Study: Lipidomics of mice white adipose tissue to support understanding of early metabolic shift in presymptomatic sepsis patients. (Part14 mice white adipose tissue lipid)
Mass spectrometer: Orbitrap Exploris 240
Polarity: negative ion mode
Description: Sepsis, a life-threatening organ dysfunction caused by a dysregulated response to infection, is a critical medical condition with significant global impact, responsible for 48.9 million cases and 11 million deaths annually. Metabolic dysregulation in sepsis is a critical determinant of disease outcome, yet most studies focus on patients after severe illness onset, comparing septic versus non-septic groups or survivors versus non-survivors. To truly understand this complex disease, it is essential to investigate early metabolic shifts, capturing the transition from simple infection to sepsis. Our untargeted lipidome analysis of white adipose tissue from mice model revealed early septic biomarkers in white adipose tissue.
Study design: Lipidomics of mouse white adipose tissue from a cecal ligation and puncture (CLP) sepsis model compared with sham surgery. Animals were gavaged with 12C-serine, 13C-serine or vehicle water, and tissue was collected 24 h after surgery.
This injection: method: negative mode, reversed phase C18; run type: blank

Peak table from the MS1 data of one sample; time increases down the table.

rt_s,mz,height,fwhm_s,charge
1164,383.865,2.6e4,35,-
1164,424.177,2.4e4,19,-
1164,225.025,2.4e4,10,-
1164,370.886,2.4e4,14,-
1165,475.175,3.7e4,153,-
1165,304.914,3.0e4,11,-
1165,299.960,2.6e4,12,-
1166,245.893,2.6e4,37,-
1166,619.224,2.6e4,14,-
1166,461.881,2.5e4,59,-
1166,536.153,3.6e4,53,-
1166,240.059,3.2e4,13,-
1166,341.109,2.9e4,7,-
1166,866.793,2.8e4,3,-
1167,747.806,2.5e4,17,-
1167,581.810,2.3e4,7,-
1168,316.909,2.8e4,13,-
1168,576.174,2.7e4,40,-
1168,608.194,2.5e4,13,-
1168,344.998,2.4e4,26,-
1168,305.216,5.2e4,47,-
1168,597.856,2.9e4,20,-
1168,252.997,2.6e4,7,-
1169,219.863,2.5e4,6,-
1169,757.835,2.4e4,5,-
1169,453.942,2.3e4,7,-
1170,617.226,3.5e4,44,-
1170,649.798,3.3e4,4,-
1170,558.811,3.1e4,7,-
1170,825.823,2.9e4,5,-
1170,264.934,2.6e4,12,-
1170,512.926,2.4e4,5,-
1170,449.855,3.5e4,26,-
1170,847.814,3.4e4,14,-
1170,789.790,2.8e4,13,-
1170,441.974,2.4e4,5,-
1171,611.832,2.7e4,16,-
1172,376.952,3.5e4,19,-
1172,878.216,3.1e4,36,-
1172,206.942,2.5e4,7,-
1172,209.155,2.3e4,12,-
1172,227.493,3.1e4,78,-
1172,543.162,3.1e4,9,-
1172,526.218,3.0e4,5,-
1172,556.874,2.6e4,11,-
1173,679.819,3.3e4,38,-
1173,458.129,2.5e4,7,-
1173,466.161,2.4e4,8,-
1173,250.976,2.4e4,5,-
1174,640.838,3.9e4,59,-
1174,560.809,2.8e4,12,-
1174,597.134,2.7e4,22,-
1174,380.159,2.4e4,11,-
1174,804.197,3.3e4,21,-
1174,760.776,2.5e4,7,-
1175,342.969,2.8e4,35,-
1175,427.862,2.5e4,7,-
1175,655.814,2.3e4,6,-
1176,340.899,3.2e4,98,-
1176,637.833,3.1e4,24,-
1176,587.827,3.1e4,7,-
1176,444.105,2.3e4,5,-
1176,429.876,2.3e4,6,-
1176,341.913,4.1e4,78,-
1177,240.059,3.3e4,16,-
1177,626.798,2.8e4,19,-
1178,515.132,4.0e4,35,-
1178,239.067,3.0e4,15,-
1178,665.122,2.7e4,3,-
1178,636.213,2.6e4,3,-
1178,315.041,4.7e4,110,-
1178,604.196,4.2e4,33,-
1178,558.811,3.5e4,6,-
1178,254.917,3.1e4,16,-
1178,692.790,3.1e4,11,-
1178,951.232,2.7e4,11,-
1179,380.159,3.0e4,9,-
1179,706.811,2.9e4,9,-
1179,745.138,2.8e4,16,-
1179,434.892,2.7e4,9,-
1179,259.897,2.5e4,10,-
1179,628.795,2.5e4,7,-
1179,785.772,2.4e4,8,-
1180,789.792,4.1e4,8,-
1180,478.390,3.7e4,159,-
1180,478.800,3.2e4,6,-
1180,410.956,2.9e4,57,-
1180,349.912,2.9e4,10,-
1180,390.880,2.8e4,37,-
1180,297.047,2.7e4,34,-
1180,707.843,3.0e4,7,-
1180,436.895,2.9e4,13,-
1180,331.979,2.8e4,19,-
1180,576.865,2.7e4,22,-
1180,337.205,2.4e4,7,-
1180,253.965,2.3e4,16,-
1181,583.118,3.0e4,15,-
1181,825.824,2.6e4,5,-
1181,802.817,2.5e4,5,-
1181,462.116,2.4e4,26,-
1181,466.161,2.3e4,3,-
1182,273.918,5.5e4,32,-
1182,383.865,2.9e4,12,-
1182,516.827,2.3e4,7,-
1182,760.778,3.5e4,9,-
1182,543.845,3.2e4,102,-
1182,877.836,3.2e4,11,-
1182,449.855,3.0e4,22,-
1182,690.865,3.0e4,10,-
1182,453.942,2.8e4,4,-
1182,596.840,2.6e4,7,-
1182,214.953,2.3e4,18,-
1183,634.890,3.4e4,17,-
1183,221.903,3.4e4,42,-
1183,350.955,3.2e4,50,-
1183,444.939,3.0e4,26,-
1183,644.852,2.8e4,12,-
1183,385.879,2.5e4,12,-
1183,220.814,2.4e4,4,-
1184,384.896,4.2e4,18,-
1184,667.857,3.5e4,28,-
1184,402.885,3.5e4,7,-
1184,295.955,2.7e4,5,-
1184,788.778,2.6e4,5,-
1184,224.028,2.5e4,33,-
1184,773.809,2.4e4,9,-
1184,877.215,4.2e4,51,-
1184,529.869,4.0e4,41,-
1184,376.952,3.7e4,18,-
1184,400.926,2.4e4,5,-
1184,262.893,2.3e4,12,-
1185,557.833,3.6e4,4,-
1185,620.809,3.3e4,26,-
1185,431.857,3.1e4,12,-
1185,569.846,2.7e4,39,-
1186,341.109,3.0e4,25,-
1186,629.828,2.8e4,21,-
1186,248.922,2.5e4,7,-
1186,528.852,2.4e4,5,-
1187,422.230,3.6e4,53,-
1187,589.901,3.2e4,19,-
1187,327.180,2.8e4,16,-
1187,495.849,2.7e4,12,-
1187,879.215,2.5e4,8,-
1187,666.842,2.5e4,16,-
1187,381.958,2.4e4,3,-
1187,506.861,2.3e4,5,-
1188,513.169,4.2e4,65,-
1188,293.885,3.2e4,30,-
1188,655.159,3.0e4,17,-
1189,854.829,3.2e4,20,-
1189,667.858,2.8e4,6,-
1189,606.194,3.1e4,12,-
1189,387.097,2.8e4,7,-
1191,721.803,3.9e4,75,-
1191,364.940,2.7e4,5,-
1191,466.161,2.3e4,14,-
1191,795.800,3.8e4,24,-
1191,383.189,3.1e4,9,-
1191,387.875,3.1e4,10,-
1192,452.884,3.8e4,40,-
1192,250.982,3.0e4,8,-
1192,495.108,2.8e4,18,-
1192,317.926,2.3e4,8,-
1193,385.953,2.9e4,14,-
1193,384.862,2.3e4,7,-
1193,611.832,3.7e4,73,-
1193,646.243,2.7e4,5,-
1193,707.844,2.6e4,16,-
1193,856.767,2.5e4,11,-
1193,536.153,2.5e4,10,-
1194,639.856,4.7e4,20,-
1194,592.853,4.2e4,33,-
1194,543.162,3.1e4,7,-
1195,705.822,3.1e4,34,-
1195,486.903,2.9e4,36,-
1195,624.861,2.7e4,11,-
1195,531.883,3.8e4,90,-
1195,475.886,3.7e4,54,-
1195,206.942,3.3e4,18,-
1196,561.840,3.2e4,28,-
1196,462.117,2.5e4,12,-
1196,863.788,2.4e4,8,-
1196,697.816,2.4e4,23,-
1196,259.897,2.3e4,7,-
1197,825.823,3.1e4,14,-
1197,419.320,3.6e4,33,-
1197,380.159,2.7e4,9,-
1197,229.874,2.4e4,7,-
1198,489.214,4.0e4,20,-
1198,584.815,3.9e4,30,-
1198,342.007,3.1e4,3,-
1198,631.823,2.4e4,4,-
1199,793.804,2.3e4,5,-
1199,495.849,2.3e4,7,-
1200,521.913,4.0e4,36,-
1200,877.836,3.4e4,18,-
1200,369.127,3.0e4,18,-
1200,344.997,3.0e4,18,-
1200,530.867,2.9e4,37,-
1200,227.495,2.8e4,11,-
1200,364.939,2.4e4,8,-
1201,383.143,3.3e4,20,-
1201,606.195,3.2e4,3,-
1201,417.899,2.8e4,52,-
1201,320.904,2.6e4,17,-
1201,381.958,2.5e4,9,-
1201,349.912,2.4e4,14,-
1201,644.852,2.4e4,13,-
1201,863.788,3.2e4,11,-
1201,526.219,2.7e4,10,-
1201,508.877,2.5e4,45,-
1202,463.896,3.8e4,33,-
1202,744.140,3.6e4,61,-
1202,745.139,3.4e4,12,-
1202,804.197,3.0e4,9,-
1202,803.832,2.9e4,9,-
1202,928.836,2.8e4,10,-
1202,224.028,2.7e4,9,-
1202,646.243,3.3e4,6,-
1202,664.829,2.9e4,3,-
1202,567.832,2.6e4,7,-
1202,394.175,2.4e4,45,-
1203,730.179,5.0e4,8,-
1203,666.842,2.9e4,3,-
1203,505.880,2.5e4,5,-
1203,555.216,2.4e4,12,-
1203,515.905,2.4e4,9,-
1204,529.146,4.1e4,100,-
1204,288.859,2.9e4,41,-
1204,735.844,2.7e4,10,-
1204,493.852,5.0e4,39,-
1204,583.117,2.8e4,11,-
1204,239.067,2.8e4,15,-
1204,384.862,2.8e4,6,-
1204,420.899,2.6e4,16,-
1204,614.225,2.5e4,6,-
1204,353.200,2.3e4,7,-
1204,785.774,2.3e4,7,-
1205,717.786,2.7e4,10,-
1205,528.852,2.6e4,16,-
1205,390.880,2.4e4,8,-
1206,545.187,3.6e4,127,-
1206,449.312,3.0e4,20,-
1206,327.180,2.3e4,11,-
1206,489.214,3.4e4,52,-
1206,534.156,3.2e4,14,-
1206,596.840,3.0e4,11,-
1206,665.844,2.7e4,20,-
1206,905.772,2.6e4,11,-
1206,344.997,2.4e4,3,-
1206,576.865,2.3e4,17,-
1207,220.040,2.6e4,14,-
1208,298.156,4.2e4,15,-
1208,410.162,4.2e4,5,-
1208,581.526,3.6e4,10,-
1208,228.963,2.9e4,30,-
1208,652.803,5.3e4,46,-
1208,383.865,3.3e4,24,-
1208,918.807,3.2e4,5,-
1208,478.944,2.7e4,6,-
1208,299.961,2.7e4,15,-
1208,381.958,2.5e4,4,-
1208,775.832,2.3e4,5,-
1209,254.917,2.7e4,14,-
1209,307.923,2.3e4,18,-
1210,854.829,3.6e4,13,-
1210,322.893,2.8e4,7,-
1210,745.138,2.4e4,6,-
1210,922.816,2.4e4,6,-
1210,359.973,3.8e4,62,-
1210,342.969,3.2e4,64,-
1210,320.904,2.9e4,7,-
1210,805.196,2.9e4,4,-
1210,460.864,2.8e4,16,-
1210,295.955,2.7e4,11,-
1210,293.885,2.6e4,10,-
1210,536.152,2.4e4,5,-
1210,366.905,2.4e4,12,-
1211,462.879,4.7e4,24,-
1211,598.854,4.6e4,29,-
1211,384.862,3.7e4,7,-
1211,516.828,2.8e4,25,-
1211,780.828,2.3e4,7,-
1212,705.821,3.4e4,9,-
1212,776.813,3.2e4,23,-
1212,642.836,2.7e4,9,-
1212,526.219,2.4e4,11,-
1212,344.884,2.4e4,11,-
1212,431.856,3.9e4,27,-
1212,396.146,3.4e4,35,-
1212,597.134,3.4e4,30,-
1212,462.116,3.3e4,16,-
1212,364.939,3.0e4,6,-
1212,253.965,2.8e4,7,-
1212,560.809,2.6e4,8,-
1212,400.783,2.4e4,11,-
1213,660.840,4.5e4,20,-
1213,444.939,3.3e4,11,-
1213,301.863,3.1e4,34,-
1213,732.816,2.6e4,5,-
1213,206.942,2.6e4,5,-
1213,447.919,2.3e4,10,-
1214,796.815,2.7e4,11,-
1214,760.778,2.6e4,22,-
1214,576.175,2.6e4,29,-
1214,644.853,2.5e4,11,-
1214,317.965,3.9e4,10,-
1214,646.244,2.8e4,13,-
1214,637.833,2.6e4,19,-
1215,366.874,4.5e4,40,-
1215,617.226,3.9e4,41,-
1215,747.805,3.8e4,34,-
1215,788.778,3.1e4,31,-
1215,410.956,2.8e4,11,-
1215,233.915,2.6e4,7,-
1216,381.868,3.8e4,6,-
1216,354.910,3.8e4,20,-
1216,232.932,3.2e4,21,-
1216,240.059,2.9e4,13,-
1216,804.198,2.8e4,7,-
1216,584.206,2.8e4,20,-
1217,514.164,4.4e4,28,-
1217,418.915,3.5e4,73,-
1217,717.784,3.3e4,7,-
1217,353.200,2.8e4,7,-
1217,320.904,2.6e4,5,-
1217,665.122,2.4e4,27,-
1217,495.108,2.4e4,5,-
1218,667.857,4.6e4,43,-
1218,517.842,3.2e4,134,-
1218,543.873,3.2e4,11,-
1218,381.958,2.8e4,7,-
1218,733.831,2.5e4,5,-
1218,437.892,3.5e4,17,-
1218,364.939,3.4e4,33,-
1218,390.880,2.9e4,18,-
1218,666.060,2.7e4,16,-
1218,893.811,2.5e4,8,-
1218,631.824,2.3e4,10,-
1219,728.827,3.6e4,47,-
1219,410.162,3.1e4,43,-
1219,629.828,2.8e4,7,-
1219,254.101,2.7e4,24,-
1219,583.118,2.5e4,12,-
1219,225.798,2.3e4,12,-
1220,434.862,5.0e4,18,-
1220,656.812,2.4e4,7,-
1220,284.899,2.4e4,7,-
1220,653.817,4.3e4,62,-
1222,961.803,3.5e4,3,-
1222,922.817,2.6e4,5,-
1222,622.878,2.5e4,5,-
1222,789.790,4.1e4,45,-
1222,293.885,3.5e4,18,-
1222,528.852,3.4e4,8,-
1222,655.159,2.9e4,14,-
1222,815.793,2.9e4,14,-
1222,691.780,2.9e4,7,-
1222,558.811,2.7e4,5,-
1222,501.858,2.5e4,7,-
1223,585.829,4.0e4,30,-
1223,434.893,2.7e4,6,-
1223,804.197,2.7e4,10,-
1223,307.935,3.9e4,19,-
1223,288.936,2.8e4,11,-
1223,307.923,2.6e4,12,-
1223,224.028,2.5e4,9,-
1224,802.817,3.5e4,20,-
1224,315.877,3.4e4,7,-
1224,918.806,3.0e4,6,-
1224,569.846,2.8e4,22,-
1224,909.786,2.4e4,11,-
1225,784.829,3.5e4,6,-
1225,597.856,3.4e4,69,-
1225,597.134,3.3e4,11,-
1225,583.892,2.5e4,24,-
1225,728.827,4.3e4,34,-
1225,877.836,4.2e4,28,-
1225,402.885,3.4e4,14,-
1225,410.956,3.2e4,9,-
1225,719.866,2.4e4,12,-
1226,383.143,2.5e4,15,-
1226,664.827,2.5e4,5,-
1226,478.943,2.4e4,4,-
1226,380.159,2.3e4,3,-
1227,250.982,3.7e4,28,-
1227,731.176,3.1e4,15,-
1227,488.887,3.1e4,4,-
1227,229.874,2.7e4,5,-
1227,629.828,2.9e4,6,-
1227,341.109,2.7e4,10,-
1227,204.980,2.5e4,10,-
1228,520.872,4.3e4,14,-
1228,863.788,3.9e4,5,-
1228,707.845,3.4e4,9,-
1228,867.807,3.3e4,57,-
1228,411.881,2.8e4,9,-
1228,227.492,2.7e4,20,-
1228,594.167,2.5e4,6,-
